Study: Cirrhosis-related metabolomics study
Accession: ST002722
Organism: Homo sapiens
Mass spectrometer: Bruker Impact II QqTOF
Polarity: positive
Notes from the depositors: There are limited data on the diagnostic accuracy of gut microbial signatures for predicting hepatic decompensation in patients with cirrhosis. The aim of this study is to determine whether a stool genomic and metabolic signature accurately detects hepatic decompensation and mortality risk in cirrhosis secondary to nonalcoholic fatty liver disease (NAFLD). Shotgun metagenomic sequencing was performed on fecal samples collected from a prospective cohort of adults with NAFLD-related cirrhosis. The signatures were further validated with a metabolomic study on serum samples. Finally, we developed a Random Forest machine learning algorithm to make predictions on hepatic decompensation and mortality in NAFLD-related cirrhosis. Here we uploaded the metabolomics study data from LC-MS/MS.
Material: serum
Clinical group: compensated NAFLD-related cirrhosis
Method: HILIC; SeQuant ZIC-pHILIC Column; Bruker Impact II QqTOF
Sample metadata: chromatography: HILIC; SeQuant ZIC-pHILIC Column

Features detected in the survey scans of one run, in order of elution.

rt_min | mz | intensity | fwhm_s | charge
30.80 | 73.065 | 8.0e2 | 18 | -
30.80 | 124.087 | 6.5e2 | 25 | -
30.82 | 419.314 | 4.8e2 | 15 | -
30.83 | 147.114 | 9.0e2 | 22 | -
30.83 | 331.284 | 8.7e2 | 28 | -
30.83 | 163.134 | 5.8e2 | 19 | -
30.86 | 200.166 | 4.4e2 | 12 | -
30.89 | 758.568 | 4.5e2 | 5 | -
30.89 | 269.246 | 4.4e2 | 8 | -
30.91 | 241.003 | 1.5e3 | 120 | -
30.91 | 119.088 | 5.4e2 | 28 | -
30.94 | 297.241 | 5.7e2 | 41 | -
30.94 | 329.209 | 5.3e2 | 10 | -
30.94 | 664.462 | 5.1e2 | 15 | -
30.95 | 205.086 | 8.0e2 | 75 | -
30.95 | 130.066 | 3.7e2 | 10 | -
30.99 | 696.926 | 7.9e2 | 127 | -
30.99 | 339.345 | 6.6e2 | 31 | -
30.99 | 255.231 | 5.9e2 | 6 | -
31.00 | 420.333 | 6.2e2 | 68 | -
31.02 | 345.206 | 5.0e2 | 24 | -
31.02 | 664.452 | 5.7e2 | 9 | -
31.07 | 163.133 | 5.3e2 | 10 | -
31.09 | 251.989 | 5.5e2 | 28 | -
31.10 | 359.316 | 1.0e3 | 33 | -
31.10 | 113.061 | 7.1e2 | 7 | -
31.10 | 364.047 | 4.1e2 | 6 | -
31.10 | 347.195 | 6.1e2 | 21 | -
31.13 | 136.063 | 6.6e2 | 46 | -
31.13 | 141.114 | 5.7e2 | 16 | -
31.13 | 382.081 | 5.4e2 | 19 | -
31.13 | 137.072 | 4.6e2 | 11 | -
31.14 | 433.245 | 7.2e2 | 11 | -
31.17 | 152.081 | 5.8e2 | 7 | -
31.17 | 133.106 | 5.8e2 | 12 | -
31.20 | 628.380 | 6.2e2 | 10 | -
31.20 | 199.170 | 4.6e2 | 8 | -
31.21 | 329.208 | 5.2e2 | 17 | -
31.25 | 210.087 | 8.3e2 | 22 | -
31.25 | 73.065 | 7.2e2 | 7 | -
31.25 | 433.240 | 6.9e2 | 8 | -
31.25 | 102.128 | 5.8e2 | 9 | -
31.25 | 113.061 | 3.8e2 | 7 | -
31.26 | 159.066 | 5.4e2 | 12 | -
31.29 | 283.262 | 8.5e2 | 31 | -
31.29 | 269.247 | 6.0e2 | 19 | -
31.29 | 229.200 | 5.7e2 | 36 | -
31.29 | 123.056 | 7.7e2 | 78 | -
31.31 | 119.088 | 6.6e2 | 13 | -
31.31 | 255.233 | 5.8e2 | 14 | -
31.32 | 368.067 | 8.7e2 | 60 | -
31.32 | 433.244 | 6.1e2 | 5 | -
31.32 | 561.311 | 4.5e2 | 13 | -
31.35 | 311.203 | 8.5e2 | 7 | -
31.35 | 128.083 | 6.0e2 | 10 | -
31.35 | 376.341 | 4.9e2 | 14 | -
31.35 | 682.490 | 4.6e2 | 8 | -
31.35 | 723.938 | 6.6e2 | 78 | -
31.35 | 628.372 | 5.9e2 | 10 | -
31.35 | 110.061 | 4.9e2 | 7 | -
31.37 | 113.060 | 4.9e2 | 3 | -
31.37 | 404.097 | 4.6e2 | 4 | -
31.38 | 433.238 | 7.4e2 | 10 | -
31.38 | 172.134 | 4.5e2 | 24 | -
31.38 | 388.254 | 4.5e2 | 5 | -
31.38 | 283.228 | 3.6e2 | 7 | -
31.40 | 382.084 | 6.2e2 | 10 | -
31.40 | 345.205 | 4.9e2 | 19 | -
31.41 | 144.984 | 6.4e2 | 3 | -
31.42 | 162.077 | 5.4e2 | 7 | -
31.42 | 130.066 | 4.9e2 | 7 | -
31.46 | 91.054 | 6.3e2 | 63 | -
31.46 | 344.227 | 6.9e2 | 22 | -
31.46 | 325.310 | 6.3e2 | 28 | -
31.46 | 152.083 | 5.2e2 | 8 | -
31.49 | 211.169 | 6.2e2 | 38 | -
31.51 | 101.060 | 5.6e2 | 7 | -
31.51 | 388.256 | 5.6e2 | 10 | -
31.51 | 141.114 | 5.2e2 | 12 | -
31.52 | 297.243 | 8.2e2 | 15 | -
31.52 | 241.216 | 6.6e2 | 18 | -
31.52 | 347.197 | 6.5e2 | 16 | -
31.53 | 133.105 | 5.8e2 | 46 | -
31.53 | 433.243 | 5.2e2 | 5 | -
31.56 | 364.047 | 6.8e2 | 35 | -
31.56 | 113.060 | 6.3e2 | 21 | -
31.56 | 329.209 | 5.8e2 | 9 | -
31.57 | 163.134 | 4.7e2 | 8 | -
31.59 | 89.060 | 7.1e2 | 5 | -
31.60 | 251.185 | 6.8e2 | 9 | -
31.63 | 102.128 | 5.6e2 | 12 | -
31.64 | 382.084 | 5.2e2 | 9 | -
31.66 | 403.093 | 1.2e3 | 90 | -
31.66 | 124.087 | 6.5e2 | 38 | -
31.66 | 115.073 | 4.7e2 | 9 | -
31.66 | 181.073 | 4.4e2 | 9 | -
31.66 | 299.257 | 3.7e2 | 11 | -
31.69 | 339.344 | 5.9e2 | 13 | -
31.69 | 153.067 | 5.3e2 | 15 | -
31.69 | 628.375 | 6.2e2 | 21 | -
31.69 | 251.991 | 5.3e2 | 9 | -
31.69 | 240.053 | 4.6e2 | 11 | -
31.69 | 255.195 | 4.3e2 | 12 | -
31.73 | 128.083 | 6.1e2 | 9 | -
31.73 | 152.083 | 5.0e2 | 12 | -
31.73 | 347.199 | 4.9e2 | 8 | -
31.73 | 239.149 | 4.8e2 | 13 | -
31.78 | 73.065 | 6.1e2 | 25 | -
31.78 | 163.134 | 5.8e2 | 8 | -
31.80 | 229.198 | 5.7e2 | 15 | -
31.80 | 171.103 | 4.5e2 | 13 | -
31.80 | 682.484 | 4.4e2 | 4 | -
31.80 | 561.311 | 4.3e2 | 11 | -
31.80 | 314.149 | 4.3e2 | 13 | -
31.82 | 433.242 | 7.1e2 | 26 | -
31.82 | 419.316 | 5.9e2 | 18 | -
31.82 | 281.246 | 5.1e2 | 9 | -
31.85 | 159.066 | 5.1e2 | 20 | -
31.86 | 210.087 | 7.3e2 | 35 | -
31.86 | 200.167 | 4.3e2 | 11 | -
31.87 | 144.103 | 7.6e2 | 112 | -
31.87 | 348.312 | 5.8e2 | 12 | -
31.87 | 241.182 | 5.5e2 | 9 | -
31.87 | 345.206 | 5.0e2 | 9 | -
31.90 | 376.343 | 7.7e2 | 88 | -
31.90 | 110.061 | 7.0e2 | 29 | -
31.91 | 269.247 | 8.0e2 | 36 | -
31.92 | 329.210 | 7.3e2 | 44 | -
31.92 | 115.088 | 5.5e2 | 22 | -
31.92 | 137.071 | 4.9e2 | 7 | -
31.95 | 339.323 | 6.4e2 | 9 | -
31.95 | 339.344 | 5.0e2 | 9 | -
31.96 | 162.077 | 6.7e2 | 21 | -
31.96 | 241.217 | 5.0e2 | 12 | -
31.98 | 309.227 | 4.7e2 | 5 | -
31.98 | 299.258 | 4.4e2 | 9 | -
31.98 | 244.191 | 5.7e2 | 29 | -
31.99 | 153.068 | 6.4e2 | 10 | -
31.99 | 347.196 | 6.1e2 | 16 | -
32.00 | 419.319 | 5.4e2 | 6 | -
32.01 | 664.460 | 5.7e2 | 49 | -
32.02 | 402.108 | 4.1e2 | 9 | -
32.06 | 403.093 | 1.2e3 | 40 | -
32.06 | 255.232 | 7.9e2 | 18 | -
32.06 | 154.062 | 8.5e2 | 26 | -
32.06 | 382.084 | 6.2e2 | 20 | -
32.06 | 101.060 | 5.7e2 | 9 | -
32.06 | 426.214 | 4.9e2 | 8 | -
32.07 | 73.065 | 6.3e2 | 14 | -
32.07 | 137.072 | 5.4e2 | 7 | -
32.07 | 155.107 | 4.9e2 | 24 | -
32.11 | 229.198 | 6.0e2 | 12 | -
32.11 | 296.115 | 5.0e2 | 11 | -
32.14 | 311.257 | 6.2e2 | 20 | -
32.14 | 493.153 | 4.0e2 | 9 | -
32.18 | 227.165 | 5.5e2 | 12 | -
32.22 | 159.067 | 5.3e2 | 10 | -
32.22 | 115.071 | 8.4e2 | 50 | -
32.22 | 239.149 | 6.2e2 | 46 | -
32.25 | 150.092 | 1.1e3 | 29 | -
32.25 | 269.211 | 8.8e2 | 39 | -
32.25 | 345.206 | 5.1e2 | 16 | -
32.25 | 325.273 | 4.5e2 | 9 | -
32.26 | 255.196 | 6.3e2 | 18 | -
32.26 | 300.253 | 4.4e2 | 9 | -
32.26 | 241.178 | 4.4e2 | 19 | -
32.27 | 155.107 | 6.2e2 | 27 | -
32.27 | 251.188 | 4.3e2 | 6 | -
32.30 | 364.048 | 5.7e2 | 4 | -
32.30 | 227.200 | 5.6e2 | 14 | -
32.30 | 251.988 | 7.6e2 | 27 | -
32.30 | 269.209 | 6.0e2 | 3 | -
32.30 | 172.135 | 5.3e2 | 4 | -
32.32 | 433.241 | 9.8e2 | 54 | -
32.32 | 171.103 | 5.7e2 | 15 | -
32.34 | 347.194 | 7.7e2 | 13 | -
32.34 | 315.229 | 6.4e2 | 10 | -
32.35 | 391.285 | 5.3e2 | 21 | -
32.35 | 115.088 | 5.1e2 | 8 | -
32.35 | 113.071 | 4.8e2 | 9 | -
32.37 | 382.081 | 6.7e2 | 29 | -
32.37 | 200.165 | 6.2e2 | 27 | -
32.37 | 73.065 | 6.1e2 | 13 | -
32.37 | 168.073 | 4.8e2 | 5 | -
32.37 | 213.184 | 4.4e2 | 11 | -
32.38 | 199.169 | 5.7e2 | 8 | -
32.38 | 682.488 | 5.4e2 | 34 | -
32.38 | 147.114 | 5.2e2 | 8 | -
32.38 | 299.258 | 4.9e2 | 7 | -
32.38 | 364.045 | 6.4e2 | 17 | -
32.38 | 255.194 | 6.0e2 | 14 | -
32.38 | 100.076 | 4.4e2 | 9 | -
32.42 | 314.270 | 7.2e2 | 26 | -
32.44 | 283.263 | 1.1e3 | 29 | -
32.44 | 227.164 | 6.0e2 | 13 | -
32.44 | 159.067 | 4.3e2 | 6 | -
32.45 | 297.278 | 1.3e3 | 42 | -
32.45 | 102.128 | 8.5e2 | 53 | -
32.45 | 163.134 | 5.9e2 | 39 | -
32.45 | 298.283 | 5.1e2 | 5 | -
32.45 | 239.200 | 5.0e2 | 14 | -
32.48 | 339.328 | 6.9e2 | 13 | -
32.48 | 240.054 | 6.8e2 | 39 | -
32.48 | 152.082 | 6.3e2 | 31 | -
32.51 | 347.199 | 6.2e2 | 17 | -
32.51 | 185.154 | 5.0e2 | 13 | -
32.51 | 295.225 | 4.3e2 | 9 | -
32.54 | 123.056 | 8.0e2 | 73 | -
32.55 | 89.071 | 5.1e2 | 5 | -
32.56 | 213.148 | 7.1e2 | 7 | -
32.56 | 137.072 | 6.1e2 | 8 | -
32.59 | 244.192 | 6.5e2 | 24 | -
32.59 | 101.060 | 5.4e2 | 8 | -
32.59 | 181.073 | 4.7e2 | 11 | -
32.59 | 126.069 | 3.7e2 | 9 | -
32.60 | 159.066 | 6.4e2 | 55 | -
32.60 | 300.253 | 4.6e2 | 17 | -
32.62 | 628.377 | 6.5e2 | 41 | -
32.63 | 115.087 | 6.6e2 | 6 | -
32.64 | 281.247 | 6.0e2 | 10 | -
32.64 | 682.490 | 5.6e2 | 3 | -
32.64 | 342.303 | 5.6e2 | 6 | -
32.65 | 314.268 | 7.4e2 | 6 | -
32.65 | 216.124 | 6.4e2 | 6 | -
32.65 | 185.154 | 4.5e2 | 14 | -
32.65 | 348.312 | 4.0e2 | 5 | -
32.66 | 199.134 | 5.5e2 | 13 | -
32.66 | 168.069 | 5.3e2 | 5 | -
32.66 | 723.934 | 5.1e2 | 15 | -
32.66 | 163.134 | 4.4e2 | 6 | -
32.68 | 345.206 | 6.8e2 | 25 | -
32.70 | 253.217 | 4.8e2 | 12 | -
32.73 | 420.332 | 8.4e2 | 58 | -
32.74 | 311.258 | 7.4e2 | 36 | -
32.74 | 251.186 | 6.6e2 | 26 | -
32.75 | 171.102 | 6.6e2 | 28 | -
32.75 | 227.168 | 5.7e2 | 17 | -
32.75 | 251.987 | 5.3e2 | 10 | -
32.76 | 663.455 | 1.2e3 | 109 | -
32.76 | 296.114 | 7.7e2 | 3 | -
32.76 | 128.083 | 7.5e2 | 25 | -
32.78 | 339.345 | 7.0e2 | 17 | -
32.78 | 73.065 | 5.6e2 | 19 | -
32.78 | 309.227 | 5.5e2 | 15 | -
32.79 | 144.067 | 5.4e2 | 5 | -
32.79 | 115.087 | 5.2e2 | 13 | -
32.79 | 341.304 | 4.9e2 | 9 | -
32.79 | 279.158 | 4.0e2 | 7 | -
32.82 | 241.216 | 9.8e2 | 28 | -
32.82 | 339.327 | 8.4e2 | 34 | -
32.82 | 211.170 | 7.2e2 | 150 | -
32.82 | 172.134 | 6.3e2 | 38 | -
32.82 | 309.280 | 4.6e2 | 6 | -
32.84 | 696.929 | 7.0e2 | 26 | -
32.84 | 339.341 | 6.3e2 | 9 | -
32.84 | 128.027 | 5.3e2 | 17 | -
32.86 | 347.195 | 7.1e2 | 22 | -
32.86 | 150.093 | 5.4e2 | 4 | -
32.87 | 283.227 | 9.4e2 | 64 | -
32.87 | 419.316 | 6.4e2 | 20 | -
32.87 | 199.170 | 5.4e2 | 17 | -
32.88 | 281.247 | 5.9e2 | 12 | -
32.88 | 344.226 | 4.8e2 | 17 | -
32.90 | 359.316 | 1.3e3 | 127 | -
32.90 | 229.200 | 8.3e2 | 34 | -
32.90 | 628.375 | 7.4e2 | 50 | -
32.91 | 227.164 | 7.7e2 | 11 | -
32.91 | 345.206 | 6.4e2 | 10 | -
32.91 | 147.114 | 5.8e2 | 31 | -
32.91 | 155.107 | 5.6e2 | 17 | -
32.91 | 168.072 | 5.5e2 | 19 | -
32.95 | 240.054 | 6.3e2 | 12 | -
32.95 | 199.133 | 5.9e2 | 28 | -
32.96 | 115.071 | 7.4e2 | 39 | -
32.96 | 382.081 | 6.4e2 | 14 | -
32.96 | 311.259 | 5.8e2 | 12 | -
32.96 | 133.106 | 5.5e2 | 22 | -
32.98 | 313.272 | 5.3e2 | 18 | -
32.98 | 420.331 | 8.6e2 | 23 | -
32.98 | 227.164 | 5.9e2 | 11 | -
32.98 | 348.312 | 5.2e2 | 7 | -
32.98 | 213.186 | 4.9e2 | 28 | -
33.00 | 152.082 | 6.6e2 | 3 | -
33.00 | 328.285 | 6.1e2 | 11 | -
33.02 | 296.115 | 8.1e2 | 20 | -
33.02 | 163.134 | 5.7e2 | 8 | -
33.02 | 300.253 | 5.6e2 | 20 | -
33.03 | 314.269 | 8.2e2 | 26 | -
33.03 | 216.123 | 6.4e2 | 14 | -
33.03 | 150.093 | 5.4e2 | 6 | -
33.03 | 89.071 | 5.4e2 | 23 | -
33.06 | 311.254 | 4.8e2 | 9 | -
33.06 | 115.087 | 4.4e2 | 8 | -
33.12 | 311.200 | 1.1e3 | 62 | -
33.12 | 364.047 | 5.9e2 | 43 | -
33.12 | 696.928 | 4.8e2 | 14 | -
33.13 | 325.274 | 6.7e2 | 12 | -
33.13 | 382.080 | 6.2e2 | 10 | -
33.13 | 213.185 | 5.5e2 | 8 | -
33.13 | 172.134 | 5.5e2 | 7 | -
33.13 | 237.186 | 3.7e2 | 9 | -
33.14 | 137.071 | 7.8e2 | 50 | -
33.14 | 388.250 | 4.2e2 | 9 | -
33.17 | 181.073 | 6.2e2 | 17 | -
33.17 | 171.103 | 5.9e2 | 12 | -
33.17 | 419.315 | 6.6e2 | 10 | -
33.17 | 326.313 | 5.3e2 | 10 | -
33.17 | 309.230 | 4.5e2 | 10 | -
33.20 | 152.083 | 7.8e2 | 35 | -
33.20 | 185.155 | 7.0e2 | 24 | -
33.20 | 329.211 | 7.8e2 | 87 | -
33.20 | 200.165 | 5.8e2 | 13 | -
33.20 | 239.200 | 4.1e2 | 8 | -
33.21 | 315.232 | 8.8e2 | 175 | -
33.21 | 185.118 | 5.8e2 | 27 | -
33.21 | 163.135 | 5.2e2 | 8 | -
33.21 | 279.232 | 4.9e2 | 4 | -
33.25 | 300.253 | 7.9e2 | 26 | -
33.25 | 128.026 | 5.0e2 | 15 | -
33.25 | 100.076 | 4.2e2 | 10 | -
33.27 | 255.195 | 9.7e2 | 72 | -
33.31 | 241.180 | 7.7e2 | 69 | -
33.31 | 168.074 | 7.1e2 | 25 | -
33.31 | 162.078 | 5.4e2 | 20 | -
33.31 | 199.097 | 5.2e2 | 7 | -
33.31 | 97.065 | 4.5e2 | 16 | -
33.34 | 664.458 | 8.0e2 | 82 | -
33.36 | 171.102 | 8.5e2 | 33 | -
33.36 | 376.342 | 6.2e2 | 24 | -
33.36 | 309.279 | 6.1e2 | 6 | -
33.37 | 141.114 | 7.0e2 | 105 | -
33.37 | 216.124 | 6.3e2 | 22 | -
33.37 | 166.098 | 5.8e2 | 7 | -
33.37 | 419.317 | 5.7e2 | 9 | -
33.37 | 723.937 | 5.2e2 | 28 | -
33.40 | 226.075 | 6.2e2 | 29 | -
33.40 | 344.228 | 6.0e2 | 9 | -
33.40 | 313.275 | 3.9e2 | 4 | -
33.40 | 213.185 | 5.5e2 | 19 | -
33.40 | 281.246 | 5.1e2 | 8 | -
33.40 | 117.092 | 4.0e2 | 8 | -
33.44 | 240.054 | 6.5e2 | 11 | -
33.44 | 328.284 | 6.3e2 | 19 | -
33.44 | 133.106 | 6.5e2 | 25 | -
33.44 | 561.312 | 4.3e2 | 19 | -
33.44 | 388.252 | 4.2e2 | 7 | -
33.47 | 153.066 | 8.6e2 | 42 | -
33.47 | 347.194 | 6.6e2 | 8 | -
33.47 | 311.260 | 6.1e2 | 25 | -
33.49 | 140.083 | 5.6e2 | 8 | -
33.53 | 123.056 | 6.9e2 | 30 | -
33.53 | 371.316 | 4.4e2 | 12 | -
33.53 | 225.185 | 4.3e2 | 11 | -
33.53 | 269.211 | 1.1e3 | 71 | -
33.53 | 251.185 | 7.0e2 | 44 | -
33.53 | 181.123 | 5.2e2 | 9 | -
33.55 | 325.310 | 1.2e3 | 91 | -
33.55 | 141.092 | 5.6e2 | 15 | -
33.58 | 283.263 | 1.7e3 | 92 | -
33.58 | 339.326 | 8.8e2 | 16 | -
33.58 | 286.238 | 7.5e2 | 63 | -
33.58 | 115.087 | 6.8e2 | 24 | -
33.58 | 528.272 | 4.7e2 | 7 | -
33.58 | 108.045 | 4.1e2 | 7 | -
33.62 | 147.114 | 8.4e2 | 116 | -
33.62 | 117.091 | 6.0e2 | 9 | -
33.64 | 382.083 | 6.5e2 | 52 | -
33.64 | 89.071 | 5.2e2 | 13 | -
33.64 | 272.224 | 4.4e2 | 9 | -
33.67 | 283.227 | 8.7e2 | 28 | -
33.68 | 205.086 | 9.2e2 | 154 | -
33.68 | 209.154 | 4.9e2 | 10 | -
33.70 | 199.170 | 6.0e2 | 28 | -
33.70 | 399.250 | 5.7e2 | 4 | -
33.70 | 309.226 | 5.5e2 | 20 | -
33.70 | 345.206 | 5.2e2 | 27 | -
33.71 | 244.191 | 7.1e2 | 63 | -
33.71 | 723.932 | 5.7e2 | 5 | -
33.71 | 166.099 | 5.3e2 | 14 | -
33.74 | 159.066 | 4.5e2 | 15 | -
33.75 | 628.376 | 7.1e2 | 27 | -
33.76 | 251.987 | 5.8e2 | 11 | -
33.78 | 723.941 | 4.6e2 | 8 | -
33.78 | 344.228 | 5.9e2 | 20 | -
33.79 | 297.278 | 1.8e3 | 68 | -
33.79 | 311.257 | 7.3e2 | 60 | -
33.79 | 101.060 | 6.4e2 | 34 | -
33.79 | 300.253 | 5.0e2 | 4 | -
33.81 | 110.061 | 7.4e2 | 25 | -
33.81 | 682.487 | 5.4e2 | 54 | -
33.81 | 199.134 | 5.3e2 | 14 | -
33.84 | 296.115 | 6.7e2 | 35 | -
33.85 | 696.927 | 4.6e2 | 16 | -
33.86 | 101.071 | 4.9e2 | 7 | -
33.87 | 281.247 | 5.0e2 | 5 | -
33.89 | 315.234 | 6.9e2 | 5 | -
33.91 | 181.123 | 8.4e2 | 5 | -
33.91 | 168.071 | 6.3e2 | 17 | -
33.91 | 163.134 | 5.0e2 | 23 | -
33.91 | 226.074 | 5.0e2 | 14 | -
